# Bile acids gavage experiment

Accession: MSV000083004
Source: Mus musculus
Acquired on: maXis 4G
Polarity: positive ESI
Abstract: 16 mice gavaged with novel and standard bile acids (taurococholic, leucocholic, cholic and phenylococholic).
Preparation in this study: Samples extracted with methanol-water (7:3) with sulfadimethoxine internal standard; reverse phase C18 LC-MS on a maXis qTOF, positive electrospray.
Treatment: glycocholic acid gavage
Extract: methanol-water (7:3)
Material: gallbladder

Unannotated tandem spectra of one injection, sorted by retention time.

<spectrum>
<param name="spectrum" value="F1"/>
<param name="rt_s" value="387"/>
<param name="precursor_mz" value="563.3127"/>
<moz>86.0975 95.0895 104.1080 105.1109 146.9821 184.0721 185.0764 361.2722 383.2582 463.2176 503.1981 507.1446 507.2464 508.2497 526.3330 531.2449 542.3171 544.3329</moz>
<abundance>32 14 458 20 76 112 11 29 12 23 13 16 999 82 14 24 13 14</abundance>
</spectrum>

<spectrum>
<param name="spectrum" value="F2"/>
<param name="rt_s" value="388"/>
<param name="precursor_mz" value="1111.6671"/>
<moz>104.1086 184.0755 483.2478 496.3280 520.3380 542.3160 543.3231 544.3398 545.3407 566.3191 567.3141 568.3358 569.3356 590.3165 591.3217 592.3268 1109.6493 1111.6646</moz>
<abundance>494 296 120 235 102 793 220 999 326 572 184 680 154 847 200 156 277 332</abundance>
</spectrum>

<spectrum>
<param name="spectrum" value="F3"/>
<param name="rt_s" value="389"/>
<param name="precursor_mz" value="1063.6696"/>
<moz>104.1063 184.0722 496.3394 497.3339 518.3187 519.3218 520.3347 521.3392 542.3177 543.3267 544.3388 545.3544 566.3165 567.3246 568.3344 569.3409 1061.6519 1063.6764</moz>
<abundance>539 999 904 195 742 213 569 265 567 168 571 110 644 122 525 123 176 390</abundance>
</spectrum>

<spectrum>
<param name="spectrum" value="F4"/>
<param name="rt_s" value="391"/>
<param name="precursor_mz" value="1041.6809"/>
<moz>104.1064 184.0728 496.3404 497.3378 518.3217 520.3398 542.3246 544.3368 545.3416 546.3557 547.3577 566.3080 568.3420 569.3567 590.3219 592.3392 1039.6744 1041.6865</moz>
<abundance>61 999 419 82 143 83 213 199 74 376 93 89 119 64 98 74 91 149</abundance>
</spectrum>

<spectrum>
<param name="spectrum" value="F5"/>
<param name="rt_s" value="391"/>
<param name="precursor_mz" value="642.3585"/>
<moz>140.0647 151.0752 152.0689 188.0891 206.1004 220.0372 283.0169 294.0659 339.2883 340.2880 341.2968 361.2745 413.3444 518.3115 540.3065 558.3160 559.3290 588.3347</moz>
<abundance>78 494 401 446 253 214 153 76 999 280 83 84 69 77 118 296 86 72</abundance>
</spectrum>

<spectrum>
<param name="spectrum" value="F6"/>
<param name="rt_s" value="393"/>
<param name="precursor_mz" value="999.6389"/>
<moz>104.1069 184.0730 185.0775 313.2742 454.2903 455.2933 518.3223 528.3392 542.3284 543.3166 544.3389 545.3384 546.3517 547.3049 547.3561 548.3566 566.3246 568.3386</moz>
<abundance>33 988 48 33 97 32 41 31 64 43 260 51 999 28 323 76 30 84</abundance>
</spectrum>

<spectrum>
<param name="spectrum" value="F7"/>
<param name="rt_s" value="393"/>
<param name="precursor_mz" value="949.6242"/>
<moz>104.1066 184.0716 185.0770 255.1181 313.2634 393.2338 454.2834 476.2690 478.3250 496.3369 497.3448 498.2589 498.3359 499.2624 509.2513 518.3177 568.3430 569.3284</moz>
<abundance>30 683 32 24 68 30 56 51 35 999 354 170 39 41 25 97 29 48</abundance>
</spectrum>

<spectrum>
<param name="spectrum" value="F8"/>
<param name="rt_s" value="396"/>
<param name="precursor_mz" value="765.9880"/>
<moz>86.0990 104.1081 184.0734 459.2467 460.2532 478.3288 496.3400 515.8110 518.3196 519.2437 519.3226 520.3246</moz>
<abundance>11 196 21 97 24 11 41 10 999 10 267 41</abundance>
</spectrum>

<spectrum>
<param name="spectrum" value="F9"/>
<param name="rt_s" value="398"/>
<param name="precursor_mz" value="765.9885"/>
<moz>86.1000 104.1079 184.0723 459.2453 460.2398 496.3387 497.3449 498.3350 518.1850 518.3195 519.2725 519.3198 520.3284 521.3204 522.3544 523.3562 544.3343 545.3384</moz>
<abundance>13 288 128 69 24 167 56 13 12 999 16 270 41 10 73 30 57 21</abundance>
</spectrum>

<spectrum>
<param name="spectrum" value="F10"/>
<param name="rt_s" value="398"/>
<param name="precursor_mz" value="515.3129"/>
<moz>86.0984 104.1078 146.9810 313.2708 459.2459 460.2473 478.3279</moz>
<abundance>21 337 49 49 999 60 16</abundance>
</spectrum>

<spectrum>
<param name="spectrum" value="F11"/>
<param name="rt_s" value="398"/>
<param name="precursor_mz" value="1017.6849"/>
<moz>104.1072 184.0727 185.0764 459.2472 478.3286 496.3369 497.3403 498.3430 518.3202 519.3220 520.3275 522.3530 523.3555 524.3589 625.4524 1013.6519 1014.6564 1017.6879</moz>
<abundance>116 574 42 42 28 999 260 42 330 126 39 829 251 39 25 53 53 461</abundance>
</spectrum>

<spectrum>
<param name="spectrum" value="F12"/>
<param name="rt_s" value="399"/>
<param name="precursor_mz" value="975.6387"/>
<moz>104.1090 183.0985 184.0723 185.0754 310.1335 459.2580 496.3383 497.2761 497.3450 498.3441 518.2357 518.3220 519.3182 520.3199 522.3539 523.3559 544.3300 545.3433</moz>
<abundance>110 33 980 45 33 71 999 38 290 53 41 193 130 34 801 162 115 57</abundance>
</spectrum>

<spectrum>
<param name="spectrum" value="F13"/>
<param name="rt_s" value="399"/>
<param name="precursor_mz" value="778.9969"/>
<moz>104.1071 184.0732 185.0776 459.2484 485.2677 486.2546 496.3318 497.3423 498.3451 518.3221 519.3271 520.3411 522.3554 523.3602 544.3326 545.3356 546.3516 776.4725</moz>
<abundance>114 289 36 175 92 31 161 34 32 999 156 26 403 123 485 310 32 35</abundance>
</spectrum>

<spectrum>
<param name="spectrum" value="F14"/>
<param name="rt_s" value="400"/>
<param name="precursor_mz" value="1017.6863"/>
<moz>104.1079 184.0723 185.0780 478.3276 496.3373 497.3413 498.3426 504.3461 510.3528 518.3206 519.3233 520.3236 522.3533 523.3580 524.3602 544.3361 625.4531 1017.6895</moz>
<abundance>83 667 27 35 992 298 34 30 28 129 37 17 999 273 36 52 25 532</abundance>
</spectrum>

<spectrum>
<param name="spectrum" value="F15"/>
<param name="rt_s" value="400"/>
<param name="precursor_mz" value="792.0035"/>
<moz>104.1078 106.0545 146.9815 184.0726 185.0835 339.2861 459.2507 485.2653 486.2652 518.3267 519.3234 520.3330 522.3533 523.3474 524.3685 544.3361 545.3416 546.3405</moz>
<abundance>92 18 39 489 26 19 36 127 49 319 118 29 424 85 21 999 222 59</abundance>
</spectrum>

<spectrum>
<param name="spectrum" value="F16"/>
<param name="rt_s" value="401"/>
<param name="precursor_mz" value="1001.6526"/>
<moz>184.0726 185.0746 459.2423 496.3514 504.3439 518.3205 519.3251 520.3324 521.3495 522.3529 523.3572 524.2720 524.3592 544.3375 545.3528</moz>
<abundance>652 48 17 17 33 91 50 20 10 999 286 11 42 56 15</abundance>
</spectrum>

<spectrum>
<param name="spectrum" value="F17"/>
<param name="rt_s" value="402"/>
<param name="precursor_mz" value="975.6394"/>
<moz>104.1075 184.0730 339.2839 462.3076 478.3172 480.3043 485.2656 496.3391 497.3388 498.3582 502.2888 518.3203 519.3257 522.3554 523.3441 544.2798 544.3370 545.3492</moz>
<abundance>132 160 22 16 42 41 24 999 313 23 16 41 36 66 25 20 102 16</abundance>
</spectrum>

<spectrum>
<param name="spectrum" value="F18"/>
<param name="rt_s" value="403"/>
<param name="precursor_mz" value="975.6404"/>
<moz>104.1073 184.0740 339.2939 462.2964 478.3290 480.3036 481.3054 485.2682 496.3378 497.3401 498.3498 502.2886 518.3287 522.3458 523.3532 544.2778 544.3335 545.3570</moz>
<abundance>143 51 28 47 39 117 30 30 999 172 37 18 61 37 19 18 116 44</abundance>
</spectrum>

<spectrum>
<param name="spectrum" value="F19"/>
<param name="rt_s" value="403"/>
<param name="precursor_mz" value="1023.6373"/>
<moz>86.0940 104.1070 184.0733 480.3083 485.2568 486.2653 496.3391 518.3193 519.3228 522.3530 523.3596 524.3740 544.3353 545.1772 545.3399 546.3473 547.3542 568.3384</moz>
<abundance>35 141 242 31 64 51 99 109 47 192 85 30 999 37 350 165 57 42</abundance>
</spectrum>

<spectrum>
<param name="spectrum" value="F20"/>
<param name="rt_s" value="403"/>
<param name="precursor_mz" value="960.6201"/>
<moz>184.0724 185.0827 339.2498 339.2852 340.2880 419.2482 462.2955 463.3001 480.3058 481.3031 482.3122 482.3635 485.2542 522.3508 523.3568 524.3765 544.3344 545.3390</moz>
<abundance>217 60 35 312 89 61 206 50 974 379 67 53 32 999 370 32 210 57</abundance>
</spectrum>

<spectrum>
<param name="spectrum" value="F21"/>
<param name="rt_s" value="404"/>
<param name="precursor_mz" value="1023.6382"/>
<moz>104.1074 184.0745 485.2567 486.2625 496.3401 497.3383 502.2921 504.3383 518.3129 522.3533 523.3583 524.3564 525.3529 544.3339 545.3412 546.3456 547.3649 1019.7127</moz>
<abundance>151 71 81 37 93 48 32 30 41 365 232 59 22 999 233 65 63 26</abundance>
</spectrum>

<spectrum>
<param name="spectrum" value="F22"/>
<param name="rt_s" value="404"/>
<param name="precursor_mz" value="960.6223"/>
<moz>104.1082 184.0717 185.0759 339.2881 419.2560 438.2951 462.2993 480.3096 481.3129 482.3119 482.3593 485.2639 504.3328 522.2945 522.3541 523.3560 524.3723 544.3364</moz>
<abundance>71 97 17 46 16 15 28 205 30 16 28 16 22 30 999 259 59 82</abundance>
</spectrum>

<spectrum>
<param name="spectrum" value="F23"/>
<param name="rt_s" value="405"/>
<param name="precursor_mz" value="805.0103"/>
<moz>86.1008 104.1081 184.0727 483.3305 485.2618 486.2645 496.3281 519.3301 522.3446 544.2543 544.3362 545.3405 546.3516 560.3339 561.3406 568.3234 590.3457 704.4665</moz>
<abundance>43 130 22 16 90 35 12 18 87 13 999 244 58 67 16 14 16 12</abundance>
</spectrum>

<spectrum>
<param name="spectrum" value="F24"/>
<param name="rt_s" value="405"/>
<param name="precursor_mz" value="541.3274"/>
<moz>86.0969 104.1080 105.1119 146.9821 184.0741 339.2911 361.2719 485.2627 486.2658</moz>
<abundance>18 440 16 83 18 54 14 999 55</abundance>
</spectrum>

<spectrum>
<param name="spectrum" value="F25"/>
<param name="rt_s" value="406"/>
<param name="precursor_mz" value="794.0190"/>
<moz>104.1073 105.1117 184.0736 215.1246 485.2637 486.2639 518.3321 519.3309 522.3537 523.3571 524.3560 525.3535 536.3651 544.3365 545.0616 545.3412 546.3502 547.3351</moz>
<abundance>143 39 100 15 116 36 17 20 763 282 87 16 20 999 22 282 74 16</abundance>
</spectrum>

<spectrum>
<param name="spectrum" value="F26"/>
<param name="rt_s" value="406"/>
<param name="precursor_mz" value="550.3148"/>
<moz>104.1081 105.1106 164.0056 184.0738 240.0974 245.2214 282.0003 284.0059 300.0172 314.0338 330.0186 504.3409 522.2694 522.3580 523.3625 524.3567 547.3538 548.3544</moz>
<abundance>702 108 78 999 104 87 92 140 136 82 140 348 102 455 185 94 155 84</abundance>
</spectrum>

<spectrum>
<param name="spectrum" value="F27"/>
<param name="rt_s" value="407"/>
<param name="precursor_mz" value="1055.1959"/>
<moz>104.1057 323.1606 480.3408 485.2644 496.3360 522.2336 522.3554 523.3673 524.3441 530.3201 544.3331 545.3391 546.3412 1040.6718 1043.7150 1044.7156 1045.7100 1046.7219</moz>
<abundance>81 47 46 52 61 57 999 407 90 55 741 269 66 75 265 154 78 60</abundance>
</spectrum>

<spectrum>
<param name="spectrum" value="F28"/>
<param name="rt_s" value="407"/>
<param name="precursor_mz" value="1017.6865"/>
<moz>104.1072 184.0712 313.2824 422.3044 439.2974 485.2661 496.3441 497.3427 498.3482 504.3379 522.3544 523.3585 524.3606 544.1984 544.3369 545.3342 722.4048 1017.6905</moz>
<abundance>224 143 32 32 39 33 274 82 37 32 999 222 63 27 393 64 27 108</abundance>
</spectrum>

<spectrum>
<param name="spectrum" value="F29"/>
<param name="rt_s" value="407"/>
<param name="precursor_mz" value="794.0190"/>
<moz>104.1078 184.0748 485.2610 504.3473 512.2184 518.3145 520.3361 522.3557 523.3634 524.3633 544.0979 544.3322 545.3374 696.3785</moz>
<abundance>118 78 61 39 29 42 30 382 75 54 28 999 231 28</abundance>
</spectrum>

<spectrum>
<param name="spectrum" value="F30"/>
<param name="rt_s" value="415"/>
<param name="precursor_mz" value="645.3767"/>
<moz>108.0840 122.0616 134.0603 140.0691 152.0719 184.0717 188.0905 189.0921 206.1053 220.0376 294.0677 341.3044 342.3098 343.2989 542.3257 560.3329 561.3324 608.3713</moz>
<abundance>78 201 57 72 196 60 463 195 95 90 141 999 285 85 141 183 70 100</abundance>
</spectrum>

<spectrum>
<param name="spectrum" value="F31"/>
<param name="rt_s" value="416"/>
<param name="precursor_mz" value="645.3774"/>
<moz>106.0667 122.0578 124.0760 140.0668 152.0693 170.0802 188.0901 206.1034 220.0345 286.9879 294.0667 341.3012 342.3014 343.3037 542.3260 560.3309 561.3387 608.3643</moz>
<abundance>128 116 47 51 232 60 459 73 76 47 96 999 236 84 91 286 62 54</abundance>
</spectrum>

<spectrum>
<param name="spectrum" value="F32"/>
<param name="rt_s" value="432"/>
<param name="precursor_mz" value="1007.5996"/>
<moz>104.1061 184.0734 341.3108 400.3406 465.2280 482.3172 487.2779 504.2995 506.3297 524.2981 524.3686 525.3745 526.2861 526.3754 527.2916 528.2510 546.3606 548.3781</moz>
<abundance>48 335 76 64 47 66 38 77 40 42 999 237 486 51 139 40 62 37</abundance>
</spectrum>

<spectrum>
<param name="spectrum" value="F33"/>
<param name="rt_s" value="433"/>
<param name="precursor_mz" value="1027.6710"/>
<moz>104.1079 207.9970 487.2703 504.3274 524.3776 525.3836 526.3878 531.2341 546.3511 547.3568 548.3585 550.3888</moz>
<abundance>145 17 36 22 40 26 19 17 999 213 28 24</abundance>
</spectrum>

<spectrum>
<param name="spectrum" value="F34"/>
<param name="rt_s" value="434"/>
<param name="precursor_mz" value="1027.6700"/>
<moz>104.0878 104.1074 140.0666 207.1266 487.2824 505.3431 524.3679 546.3506 547.3514 548.3580 551.0756 646.2772</moz>
<abundance>36 100 31 33 60 44 105 999 225 57 31 40</abundance>
</spectrum>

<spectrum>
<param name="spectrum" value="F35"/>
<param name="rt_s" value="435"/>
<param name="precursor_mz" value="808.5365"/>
<moz>104.1072 119.0868 164.0036 184.0757 185.0791 379.2527 487.2718 488.3087 506.4305 524.3685 525.3648 546.1799 546.3524 547.3552 548.3586 806.5577</moz>
<abundance>176 34 30 153 30 37 122 37 34 77 41 28 999 390 63 104</abundance>
</spectrum>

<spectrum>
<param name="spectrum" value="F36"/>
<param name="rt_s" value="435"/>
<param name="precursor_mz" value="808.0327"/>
<moz>86.0974 102.0906 104.1086 105.1151 183.1100 184.0745 397.9692 487.2787 524.3784 526.3841 546.3479 547.3525 548.3559 549.3542 550.3914 614.3534 747.4911 805.3849</moz>
<abundance>22 15 207 26 16 163 17 46 30 24 999 305 66 16 18 19 20 15</abundance>
</spectrum>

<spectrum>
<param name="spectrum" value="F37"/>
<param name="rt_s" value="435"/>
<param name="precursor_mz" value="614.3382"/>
<moz>104.1090 105.1106 118.0260 123.0382 146.9825 155.0090 177.0921 188.9984 341.3033 342.3102 369.2300 443.2441 477.2282 487.2126 487.2798 488.2835 546.3530 547.3569</moz>
<abundance>301 62 63 59 66 81 127 63 49 71 53 52 56 51 999 185 124 109</abundance>
</spectrum>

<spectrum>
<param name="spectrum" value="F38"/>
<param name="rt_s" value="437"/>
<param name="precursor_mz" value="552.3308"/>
<moz>98.0577 104.1081 106.1112 123.0386 184.0718 185.0793 259.1696 291.2630 301.0386 314.0283 365.2932 490.2916 507.3426 524.2566 524.3718 525.3784 526.3817 549.3632</moz>
<abundance>51 243 54 56 999 49 44 45 52 97 45 69 55 62 243 72 46 59</abundance>
</spectrum>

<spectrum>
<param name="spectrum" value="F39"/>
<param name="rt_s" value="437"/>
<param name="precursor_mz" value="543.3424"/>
<moz>86.0958 104.1078 105.1107 146.9828 184.0726 341.3025 485.2516 487.1954 487.2773 488.2831</moz>
<abundance>24 524 20 57 20 34 16 38 999 92</abundance>
</spectrum>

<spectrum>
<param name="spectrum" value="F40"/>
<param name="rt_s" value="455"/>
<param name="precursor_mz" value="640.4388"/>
<moz>83.0886 97.1051 123.0829 141.0153 165.0887 166.0910 169.0459 203.1543 237.1048 245.0659 309.1245 311.2488 335.1673 338.2595 341.3000 461.2893 542.2426 543.2562</moz>
<abundance>59 49 55 84 999 150 47 51 56 63 72 69 62 64 49 49 105 60</abundance>
</spectrum>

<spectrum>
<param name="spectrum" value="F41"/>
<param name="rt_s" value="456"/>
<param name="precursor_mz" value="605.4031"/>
<moz>89.0612 107.0568 113.0969 129.1023 165.0919 166.0965 171.0768 181.0806 184.0720 199.0207 279.1138 286.0883 321.2008 359.1783 373.2894 447.3706</moz>
<abundance>71 53 52 59 999 119 57 59 120 155 75 49 49 53 58 60</abundance>
</spectrum>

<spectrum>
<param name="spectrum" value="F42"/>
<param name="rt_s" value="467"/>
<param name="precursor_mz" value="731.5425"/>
<moz>184.0726 185.0762 376.3186 377.2644 378.2684 379.2717</moz>
<abundance>361 20 13 999 240 31</abundance>
</spectrum>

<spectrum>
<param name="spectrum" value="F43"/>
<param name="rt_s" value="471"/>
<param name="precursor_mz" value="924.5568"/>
<moz>184.0719 216.9253 251.1190 298.8535 343.2084 401.2646 442.2223 483.2463 484.2466 499.2671 548.2948 570.2695 570.9636 571.2797 572.0520 658.1481 922.0085 922.9987</moz>
<abundance>45 68 83 54 50 64 46 72 109 48 174 537 45 153 49 48 999 103</abundance>
</spectrum>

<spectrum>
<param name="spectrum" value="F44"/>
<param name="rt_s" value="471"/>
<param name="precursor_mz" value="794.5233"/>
<moz>89.0654 127.1457 133.0872 147.0991 148.1049 184.0716 226.8979 253.0991 337.2075 373.2097 377.2679 437.1967 437.2221 439.1898 441.2007 442.2975 443.2231 736.4636</moz>
<abundance>60 54 78 50 57 999 53 60 113 51 56 68 76 90 95 54 62 106</abundance>
</spectrum>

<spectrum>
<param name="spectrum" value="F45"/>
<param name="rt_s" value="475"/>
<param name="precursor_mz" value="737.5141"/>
<moz>184.0714 185.0750 186.0757 315.0013 323.1405 351.2448 377.2610 378.2656 379.2710 380.1465 380.2726 381.2480 383.1693 397.2594 411.2067 455.2184 465.1931 734.5580</moz>
<abundance>999 256 98 110 45 53 133 191 192 45 63 67 77 49 82 46 57 110</abundance>
</spectrum>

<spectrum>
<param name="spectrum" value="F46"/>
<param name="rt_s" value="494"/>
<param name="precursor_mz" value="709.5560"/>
<moz>86.0966 184.0719 203.0139 209.0762 292.1297 351.2237 353.2654 354.2722 361.1659 376.2132 377.2722 378.3266 379.2806 380.2828 381.1439 381.2946 382.1833 412.1656</moz>
<abundance>33 249 24 26 23 58 864 202 22 22 33 32 999 208 25 54 54 25</abundance>
</spectrum>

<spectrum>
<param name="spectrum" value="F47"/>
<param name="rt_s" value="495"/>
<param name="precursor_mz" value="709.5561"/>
<moz>184.0730 351.2294 353.2632 354.2685 355.2697 379.2797 380.2816 381.2848</moz>
<abundance>77 18 999 136 27 679 157 25</abundance>
</spectrum>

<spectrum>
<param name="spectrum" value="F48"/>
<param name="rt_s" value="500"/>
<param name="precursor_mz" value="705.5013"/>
<moz>103.0793 104.1097 173.1287 184.0720 185.0786 193.0849 293.2076 313.1813 349.1548 349.2092 350.2096 351.2282 353.1192 353.2626 373.2081 379.2816 380.2948 585.5231</moz>
<abundance>20 40 23 999 120 29 18 19 36 555 157 44 18 282 32 297 19 20</abundance>
</spectrum>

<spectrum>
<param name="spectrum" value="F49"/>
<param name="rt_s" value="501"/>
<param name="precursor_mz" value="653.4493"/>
<moz>127.1071 132.1028 133.0978 184.8905 193.0838 220.1495 221.1196 261.0340 265.2758 269.1437 287.1520 295.1183 325.2086 349.1451 349.2097 350.2117 380.2906 433.2321</moz>
<abundance>58 43 44 76 67 47 53 52 50 46 45 142 88 47 999 220 61 70</abundance>
</spectrum>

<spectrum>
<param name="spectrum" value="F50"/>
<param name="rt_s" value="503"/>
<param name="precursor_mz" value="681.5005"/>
<moz>120.0937 165.0900 183.1112 184.0714 185.0768 194.0948 295.1487 323.1428 323.2024 325.1668 325.2098 326.2133 358.1765 379.1838 379.2745 479.2590 678.4684 679.4207</moz>
<abundance>26 27 28 416 81 26 28 31 25 75 999 153 24 26 54 26 49 95</abundance>
</spectrum>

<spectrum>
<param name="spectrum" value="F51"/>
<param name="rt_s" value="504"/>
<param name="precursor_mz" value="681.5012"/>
<moz>163.1131 184.0741 185.0482 185.0721 289.0031 322.2750 323.1497 323.1835 324.2430 325.1526 325.2096 326.2165 327.1361 327.2127 341.2957 379.2772 380.2887 679.4255</moz>
<abundance>28 378 20 21 21 20 21 21 19 69 999 181 31 27 19 31 39 34</abundance>
</spectrum>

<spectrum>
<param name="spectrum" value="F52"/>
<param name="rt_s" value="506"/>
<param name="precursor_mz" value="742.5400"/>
<moz>123.1186 146.9817 164.0097 184.0726 185.0788 325.2100 379.2777 380.2839 381.2727 382.2905 383.1651 385.1665 413.2177 537.4857 559.4642 603.5403 604.5295 742.5360</moz>
<abundance>41 140 34 999 88 39 46 97 39 80 37 44 57 41 77 128 43 101</abundance>
</spectrum>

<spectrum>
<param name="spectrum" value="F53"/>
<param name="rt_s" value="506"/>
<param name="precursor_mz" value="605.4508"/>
<moz>104.1079 125.0194 146.9816 163.0728 182.0864 184.0738 184.9757 325.2087 326.2115 333.1264 381.0146 410.1328 470.0738</moz>
<abundance>45 48 50 51 48 169 43 999 145 51 44 51 46</abundance>
</spectrum>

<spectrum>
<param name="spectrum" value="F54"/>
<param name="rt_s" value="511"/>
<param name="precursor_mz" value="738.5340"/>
<moz>86.0960 87.1017 103.0729 110.1057 120.9616 146.9731 146.9901 147.1008 147.1231 150.1361 184.0732 185.0769 186.0737 205.1442 295.1147 311.1568 379.2775 380.2816</moz>
<abundance>49 52 47 49 49 56 68 45 76 49 999 175 64 66 56 58 333 133</abundance>
</spectrum>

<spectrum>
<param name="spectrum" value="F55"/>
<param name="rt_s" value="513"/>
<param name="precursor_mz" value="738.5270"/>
<moz>98.0730 133.0860 146.9814 164.0065 177.1575 184.0736 185.0767 186.0780 221.1376 279.2649 325.2057 330.2136 364.2719 379.2787 380.2895 597.4821 679.4627 697.4794</moz>
<abundance>41 72 97 44 49 999 114 44 45 78 44 75 46 198 60 49 45 41</abundance>
</spectrum>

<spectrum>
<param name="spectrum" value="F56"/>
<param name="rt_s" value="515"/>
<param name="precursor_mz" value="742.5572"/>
<moz>117.0643 146.9794 147.0982 184.0727 185.0721 213.1114 279.2470 306.2965 377.2616 461.2783 464.2003 537.4724 559.4734 560.4703 599.5106 603.5401 604.5417 683.4565</moz>
<abundance>25 204 25 999 52 34 29 25 23 26 23 25 24 29 24 153 59 34</abundance>
</spectrum>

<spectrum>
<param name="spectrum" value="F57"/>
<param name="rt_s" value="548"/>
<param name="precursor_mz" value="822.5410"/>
<moz>133.0903 147.1018 177.1120 178.1634 184.0734 191.1389 203.1580 205.1449 213.1110 235.1586 270.9732 351.2364 359.0281 385.2608 568.8828 573.3837 574.8881 694.5342</moz>
<abundance>91 115 106 47 999 46 60 78 49 60 89 51 54 51 52 53 46 55</abundance>
</spectrum>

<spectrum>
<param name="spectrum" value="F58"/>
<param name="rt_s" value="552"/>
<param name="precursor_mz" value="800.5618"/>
<moz>93.0647 103.0742 133.0873 146.9847 147.0986 177.1092 184.0722 185.0769 189.1513 191.1269 199.0915 205.1424 235.1515 264.1930 353.2463 359.2051 405.2401 655.5494</moz>
<abundance>39 48 111 80 53 123 999 86 68 113 40 45 62 43 47 46 44 44</abundance>
</spectrum>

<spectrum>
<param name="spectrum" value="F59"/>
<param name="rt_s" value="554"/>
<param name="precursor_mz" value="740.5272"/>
<moz>86.0948 101.0684 143.1041 146.9847 147.1019 164.0042 184.0723 185.0738 191.1283 225.8031 263.2383 337.2605 599.4987 600.4996 603.5313 681.4824 682.4696 683.4696</moz>
<abundance>42 51 34 56 43 33 999 87 33 40 33 37 112 69 132 52 44 43</abundance>
</spectrum>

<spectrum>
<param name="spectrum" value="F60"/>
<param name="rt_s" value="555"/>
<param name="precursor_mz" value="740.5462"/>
<moz>103.0728 121.1023 125.0001 133.0869 146.9821 147.0996 164.0098 177.1115 184.0721 272.1515 361.1677 488.3050 512.8089 599.5000 600.5074 603.5316 682.4807 683.4715</moz>
<abundance>39 67 36 118 96 62 52 76 999 33 34 42 36 144 38 106 55 49</abundance>
</spectrum>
